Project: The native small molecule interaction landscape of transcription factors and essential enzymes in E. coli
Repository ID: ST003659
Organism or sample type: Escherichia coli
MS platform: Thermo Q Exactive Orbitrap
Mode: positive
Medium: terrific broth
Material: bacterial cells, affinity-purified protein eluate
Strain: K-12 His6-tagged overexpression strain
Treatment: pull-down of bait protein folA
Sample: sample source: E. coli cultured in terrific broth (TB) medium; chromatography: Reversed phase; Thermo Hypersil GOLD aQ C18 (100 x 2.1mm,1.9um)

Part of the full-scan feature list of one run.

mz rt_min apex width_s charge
118.087 0.28 8.8e4 6 -
157.988 0.33 9.0e4 35 -
246.068 0.71 1.0e5 21 -
265.136 0.80 1.3e5 30 -
286.061 0.80 1.3e5 30 -
116.962 0.82 1.6e5 17 -
309.168 0.88 1.5e5 4 -
219.242 0.92 3.6e7 6 1
317.219 0.92 5.0e6 7 -
242.218 0.92 1.8e6 7 1
118.088 0.92 6.9e5 11 -
299.236 0.92 4.6e5 5 -
319.258 0.92 4.0e5 6 -
235.143 0.92 3.7e5 10 -
239.224 0.96 8.5e8 7 1
301.224 0.96 1.8e7 6 1
255.219 0.96 1.0e7 7 -
240.221 0.96 6.2e6 7 -
277.201 0.96 3.9e6 5 -
297.183 0.96 3.4e6 4 -
315.230 0.96 1.4e6 6 -
200.104 0.96 1.1e6 6 -
178.143 0.96 2.4e5 5 -
118.123 0.98 5.3e8 19 1
235.237 0.98 3.9e8 22 1
279.263 0.98 1.1e7 7 1
257.219 0.98 4.3e6 7 -
236.235 0.98 3.1e6 25 -
119.120 0.98 2.0e6 16 -
260.063 0.98 1.9e6 4 -
160.086 0.98 1.6e6 6 -
319.135 0.98 1.5e6 5 -
263.109 0.98 8.8e5 7 -
393.172 0.98 7.6e5 5 -
141.102 0.98 4.4e5 8 -
449.198 0.98 3.8e5 5 -
331.159 0.98 3.3e5 7 -
132.138 0.98 1.7e5 12 -
203.243 0.98 1.1e5 10 -
140.104 1.00 1.8e7 13 1
164.930 1.00 7.6e6 5 -
186.911 1.00 5.2e6 5 -
142.948 1.00 3.0e6 5 -
245.099 1.00 1.8e6 6 1
257.099 1.00 1.7e6 5 -
204.922 1.00 1.0e6 4 -
203.088 1.00 8.9e5 6 -
344.019 1.00 8.6e5 4 -
247.114 1.00 8.6e5 7 -
205.103 1.00 8.0e5 7 -
200.125 1.00 6.7e5 8 -
375.161 1.00 6.1e5 8 -
189.073 1.00 5.2e5 6 -
233.099 1.00 4.9e5 4 -
301.062 1.00 4.8e5 4 -
449.983 1.00 4.7e5 4 -
228.901 1.00 4.2e5 5 -
299.049 1.00 3.3e5 4 -
363.162 1.00 2.8e5 6 -
403.176 1.00 2.5e5 5 -
248.911 1.00 2.5e5 9 -
330.050 1.00 1.9e5 18 -
407.188 1.00 1.7e5 5 -
226.904 1.02 4.7e6 6 -
180.096 1.02 4.2e6 43 -
246.068 1.02 2.9e6 36 1
266.896 1.02 2.4e6 6 -
332.868 1.02 2.2e6 6 -
292.875 1.02 2.1e6 5 -
398.839 1.02 1.2e6 9 -
311.067 1.02 9.0e5 7 -
460.840 1.02 8.3e5 5 -
482.822 1.02 7.4e5 15 -
301.125 1.02 6.9e5 7 -
376.857 1.02 6.3e5 7 -
294.873 1.02 5.9e5 6 -
267.080 1.02 5.7e5 5 -
291.141 1.02 5.3e5 7 -
270.893 1.02 5.1e5 5 -
305.156 1.02 4.8e5 9 -
289.125 1.02 4.3e5 7 -
650.786 1.02 4.2e5 4 -
438.857 1.02 4.2e5 9 -
504.803 1.02 4.1e5 5 -
544.822 1.02 4.0e5 6 -
438.832 1.02 3.9e5 7 -
345.151 1.02 3.9e5 8 -
493.167 1.02 3.7e5 8 -
215.089 1.02 3.7e5 7 -
354.048 1.02 3.7e5 9 -
335.167 1.02 3.7e5 6 -
297.212 1.02 3.6e5 5 -
522.840 1.02 3.4e5 8 -
544.797 1.02 2.4e5 9 -
610.767 1.02 2.2e5 13 -
457.024 1.02 2.2e5 8 -
400.837 1.02 2.0e5 8 -
323.107 1.02 1.9e5 5 -
159.062 1.02 1.8e5 7 -
286.060 1.04 6.0e6 28 1
